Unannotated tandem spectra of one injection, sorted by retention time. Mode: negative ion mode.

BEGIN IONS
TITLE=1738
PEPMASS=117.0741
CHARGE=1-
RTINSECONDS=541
54.9925 1
58.9353 1
71.0489 2
75.0994 1
77.9185 1
77.9427 1
78.9491 1
107.8802 1
117.0744 100
END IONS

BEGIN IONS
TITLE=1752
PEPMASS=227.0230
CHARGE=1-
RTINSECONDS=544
79.9563 4
80.9642 73
115.0393 9
127.0393 7
209.0120 6
227.0234 100
END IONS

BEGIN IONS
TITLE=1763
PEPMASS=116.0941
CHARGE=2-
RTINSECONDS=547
116.0709 100
END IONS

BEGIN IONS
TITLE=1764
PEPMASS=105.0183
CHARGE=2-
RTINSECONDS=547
59.0128 13
72.9922 35
75.0077 26
86.3640 1
105.0185 100
107.8780 2
END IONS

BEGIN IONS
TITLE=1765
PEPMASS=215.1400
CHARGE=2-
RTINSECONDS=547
145.0977 100
171.1500 16
215.1403 95
END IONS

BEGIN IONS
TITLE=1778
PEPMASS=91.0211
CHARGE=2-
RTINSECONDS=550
59.0128 7
59.9662 10
74.9898 100
75.9609 4
91.0212 17
93.0004 67
END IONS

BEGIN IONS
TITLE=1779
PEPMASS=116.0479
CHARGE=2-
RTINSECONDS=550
116.0710 100
END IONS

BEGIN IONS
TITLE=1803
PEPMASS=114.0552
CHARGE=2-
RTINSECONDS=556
66.0336 1
68.5288 1
74.9410 1
75.0010 1
75.0051 1
78.2378 1
78.2780 1
78.3617 1
78.4544 1
81.9195 1
81.9629 1
81.9682 1
81.9780 1
81.9831 1
85.8763 1
86.2324 1
114.0552 100
115.6764 1
115.8119 1
133.2171 1
END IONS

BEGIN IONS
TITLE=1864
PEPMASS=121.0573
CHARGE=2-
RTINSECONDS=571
52.3764 18
64.4118 20
69.0107 17
71.0126 20
72.0379 19
75.0988 16
75.1997 19
75.2039 20
75.3937 19
78.5792 22
78.7920 18
82.2209 22
86.2687 19
86.3565 19
93.0329 17
96.2196 19
107.8743 26
109.8585 17
121.0568 100
133.1730 36
155.3286 28
183.5208 25
END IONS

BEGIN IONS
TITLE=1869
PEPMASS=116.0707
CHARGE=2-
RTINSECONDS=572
75.3049 1
75.3546 1
82.3098 1
116.0709 100
END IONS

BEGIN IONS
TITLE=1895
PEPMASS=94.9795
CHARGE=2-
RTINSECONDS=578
76.9691 100
94.9797 43
END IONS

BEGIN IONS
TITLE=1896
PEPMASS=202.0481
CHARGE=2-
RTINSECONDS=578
71.0128 7
72.0081 6
86.0602 58
87.0442 43
88.0394 83
96.9923 6
106.0415 13
107.0493 33
114.0188 21
115.0029 30
119.0493 5
140.0712 13
158.0817 70
184.0610 28
202.0483 100
END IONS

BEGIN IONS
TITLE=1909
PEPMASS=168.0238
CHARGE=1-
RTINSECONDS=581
69.0085 3
70.0114 1
96.0194 3
97.0168 1
97.0224 3
124.0147 6
125.0186 17
168.0244 100
END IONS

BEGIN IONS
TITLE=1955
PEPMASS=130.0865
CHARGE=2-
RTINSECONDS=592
78.7210 1
82.4172 1
107.8742 1
121.7754 1
130.0866 100
133.4040 1
END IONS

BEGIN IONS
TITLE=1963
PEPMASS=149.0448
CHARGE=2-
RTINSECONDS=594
54.1273 5
57.0334 6
59.0128 100
64.4165 5
71.0124 8
73.0281 16
75.3700 5
75.3751 4
75.4267 4
77.9444 5
78.7747 5
82.3746 4
83.0126 7
86.2920 4
90.4595 5
96.2277 5
101.0236 53
113.0227 6
133.3614 5
134.0362 4
149.0452 41
155.5462 6
END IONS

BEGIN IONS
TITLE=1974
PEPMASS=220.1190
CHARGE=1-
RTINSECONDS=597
60.9921 100
99.0443 24
128.0709 4
158.1182 13
END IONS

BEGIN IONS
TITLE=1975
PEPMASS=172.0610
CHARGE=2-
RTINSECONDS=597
126.0554 8
128.0709 55
172.0612 100
END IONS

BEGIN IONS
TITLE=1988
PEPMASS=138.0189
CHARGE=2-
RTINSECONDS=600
66.0339 10
94.0289 100
138.0189 27
END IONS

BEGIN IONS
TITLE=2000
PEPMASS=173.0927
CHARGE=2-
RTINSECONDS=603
58.0287 9
129.0745 8
129.1025 6
131.0819 49
173.0929 100
END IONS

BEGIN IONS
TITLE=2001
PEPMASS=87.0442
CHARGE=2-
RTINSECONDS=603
63.5145 4
69.0025 3
69.0117 3
69.0561 3
69.0679 3
71.9675 4
72.0290 3
75.1274 4
75.1381 3
75.1931 5
77.9442 5
78.5395 3
78.5757 4
78.5855 3
82.1166 3
82.2225 3
82.2365 3
82.2437 3
87.0442 100
90.1168 4
96.2264 4
101.0322 3
END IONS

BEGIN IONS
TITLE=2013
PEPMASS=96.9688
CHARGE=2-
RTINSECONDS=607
58.9341 6
60.9920 66
66.6955 5
68.9177 7
68.9218 7
68.9314 5
71.8810 7
75.0129 9
75.0398 7
75.2260 6
76.9685 26
77.9399 6
78.4108 7
78.4507 6
78.9577 13
78.9658 100
82.0207 7
86.3586 7
90.0115 6
90.0530 8
90.1730 6
105.1706 6
END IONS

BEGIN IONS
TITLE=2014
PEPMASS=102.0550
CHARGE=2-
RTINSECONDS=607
51.9505 2
70.6926 2
70.6964 2
70.7026 2
71.6187 2
74.6404 2
77.8547 2
77.9119 3
77.9408 3
77.9880 2
81.5618 2
85.2317 2
86.3594 2
88.7916 2
89.3665 2
89.5180 2
102.0552 100
107.8752 2
118.0891 2
END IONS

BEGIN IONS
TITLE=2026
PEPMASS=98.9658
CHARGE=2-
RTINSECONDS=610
60.9921 100
60.9949 13
66.5244 13
69.2255 12
70.6956 16
72.1730 21
75.2652 18
75.3012 18
75.3057 21
75.3223 17
78.7076 17
78.7182 15
78.8255 14
78.9647 15
82.2106 13
82.2308 16
82.2356 15
82.2619 13
82.3548 16
101.1499 14
104.6609 15
107.8775 19
END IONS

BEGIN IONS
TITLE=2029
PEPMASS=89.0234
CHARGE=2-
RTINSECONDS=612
59.0127 2
68.6582 1
68.6669 1
68.7263 1
71.0127 2
71.6211 1
71.6260 1
71.7541 1
74.7602 1
74.7649 2
74.7699 2
74.9194 1
78.1260 1
78.1312 2
78.1680 1
81.7189 2
81.8757 1
85.5650 1
86.3692 1
89.0235 100
100.9758 1
107.8844 1
END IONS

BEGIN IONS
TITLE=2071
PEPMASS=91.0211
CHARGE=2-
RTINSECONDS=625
59.9662 10
74.9898 100
75.9613 5
91.0211 20
93.0004 75
END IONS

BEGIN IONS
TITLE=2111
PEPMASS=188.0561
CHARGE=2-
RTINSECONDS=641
71.0124 8
72.0444 65
73.0284 46
88.0394 100
114.0187 31
115.0027 31
126.0549 11
144.0659 66
170.0448 15
188.0562 99
END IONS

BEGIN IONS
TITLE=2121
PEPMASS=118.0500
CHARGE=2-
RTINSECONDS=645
72.0081 70
74.0237 100
118.0501 47
END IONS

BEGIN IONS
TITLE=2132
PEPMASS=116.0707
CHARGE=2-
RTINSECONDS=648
69.3118 1
72.1285 1
72.2710 1
73.3888 1
75.2954 1
75.2997 1
75.3447 1
75.4079 1
75.4474 1
77.9400 1
78.1439 1
78.5306 1
78.7813 1
80.3229 1
82.2940 1
84.0347 1
96.2280 1
116.0709 100
133.3717 1
133.3822 1
END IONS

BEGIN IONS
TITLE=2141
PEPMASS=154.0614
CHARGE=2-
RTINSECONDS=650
67.0290 4
72.0080 4
80.0370 4
81.0448 5
93.0449 29
108.0555 3
109.0393 2
110.0235 1
110.0714 8
136.0511 4
137.0350 22
154.0617 100
END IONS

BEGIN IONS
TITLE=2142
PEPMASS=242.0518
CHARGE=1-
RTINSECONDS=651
61.9873 100
END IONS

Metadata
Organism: Homo sapiens
Mass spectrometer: Thermo Q Exactive HF hybrid Orbitrap
Study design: Global polar stool metabolomics in children at high risk of peanut allergy, comparing those who developed peanut allergy with those who stayed tolerant. Stool was sampled in infancy and again in mid-childhood from the same children.
Material: feces
Clinical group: not peanut allergic (tolerant)
This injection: allergic infant: Tolerant 8 yrs; chromatography: HILIC; SeQuant ZIC-pHILIC (150 x 2.1 mm,5um)
Title: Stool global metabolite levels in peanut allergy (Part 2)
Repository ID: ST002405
